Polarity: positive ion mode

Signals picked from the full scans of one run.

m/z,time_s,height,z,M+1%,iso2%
637.207,683,2.1e1,-,-,-
114.971,683,9.1e0,-,-,-
171.154,683,4.1e0,-,-,-
184.985,683,2.9e1,-,-,-
602.249,683,8.1e0,-,-,-
182.974,684,2.5e1,-,-,-
154.989,684,2.3e1,-,-,-
241.194,684,4.1e0,-,-,-
637.195,684,2.8e1,-,-,-
303.881,684,7.1e0,-,-,-
634.207,685,1.7e1,-,-,-
140.952,685,8.4e0,-,-,-
632.200,685,3.2e1,-,-,-
124.956,685,9.1e0,-,-,-
403.144,685,5.1e0,-,-,-
635.208,686,4.1e1,-,-,-
633.205,686,4.2e1,-,-,-
184.989,686,3.2e1,-,-,-
112.517,686,1.9e1,-,-,-
639.180,686,1.3e1,-,-,-
139.988,687,3.9e1,-,-,-
143.962,687,2.4e1,-,-,-
634.191,687,1.9e1,-,-,-
560.193,687,6.1e0,-,-,-
159.965,687,1.0e1,-,-,-
112.963,687,7.1e0,-,-,-
532.346,688,3.4e1,-,-,-
333.245,688,3.3e1,-,-,-
338.283,688,1.1e1,-,-,-
101.071,688,1.0e1,-,-,-
355.298,688,6.1e0,-,-,-
102.019,688,6.1e0,-,-,-
524.285,689,7.2e0,-,-,-
581.276,689,2.2e1,-,-,-
140.949,689,9.1e0,-,-,-
101.512,689,6.1e0,-,-,-
261.227,690,3.8e1,-,-,-
568.236,690,2.9e1,-,-,-
505.263,690,1.6e1,-,-,-
309.211,690,1.0e1,-,-,-
243.213,690,9.8e0,-,-,-
597.310,691,2.5e1,-,-,-
140.995,691,2.4e1,-,-,-
300.977,691,4.1e0,-,-,-
241.885,691,2.0e1,-,-,-
288.625,691,8.1e0,-,-,-
111.521,692,2.9e1,-,-,-
139.993,694,3.7e1,-,-,-
113.017,694,1.6e1,-,-,-
117.961,694,1.4e1,-,-,-
100.012,694,1.2e1,-,-,-
596.308,694,1.1e1,-,-,-
101.506,694,4.6e0,-,-,-
286.903,695,4.1e0,-,-,-
241.879,695,1.8e1,-,-,-
144.983,695,8.1e0,-,-,-
113.521,695,3.0e0,-,-,-
523.283,696,2.7e1,-,-,-
169.985,696,1.0e1,-,-,-
128.950,696,2.7e1,-,-,-
261.221,696,2.3e1,-,-,-
469.238,696,2.3e1,-,-,-
537.300,697,3.0e1,-,-,-
480.289,697,1.3e1,-,-,-
288.620,697,7.1e0,-,-,-
333.242,697,3.1e1,-,-,-
158.002,698,1.7e1,-,-,-
412.201,698,8.8e0,-,-,-
559.174,698,7.1e0,-,-,-
199.986,698,5.3e0,-,-,-
561.177,699,1.1e1,-,-,-
601.255,699,7.1e0,-,-,-
163.995,699,5.1e0,-,-,-
597.305,700,1.9e1,-,-,-
500.279,700,5.9e0,-,-,-
101.507,700,6.4e0,-,-,-
279.236,701,4.1e1,-,-,-
184.986,701,3.7e1,-,-,-
633.194,701,1.8e1,-,-,-
243.888,701,1.6e1,-,-,-
114.975,701,8.1e0,-,-,-
580.274,701,1.9e1,-,-,-
102.125,701,1.1e1,-,-,-
138.986,702,7.1e0,-,-,-
142.991,702,1.1e1,-,-,-
102.033,702,5.1e0,-,-,-
489.259,703,3.1e1,-,-,-
143.960,703,2.5e1,-,-,-
635.208,703,1.7e1,-,-,-
633.205,703,1.4e1,-,-,-
223.988,703,1.2e1,-,-,-
110.519,703,9.1e0,-,-,-
117.929,703,3.2e0,-,-,-
229.138,704,6.1e0,-,-,-
139.988,705,4.2e1,-,-,-
111.523,705,2.9e1,-,-,-
141.956,705,3.2e1,-,-,-
109.020,705,3.3e0,-,-,-
537.309,706,2.3e1,-,-,-
546.371,706,4.1e0,-,-,-
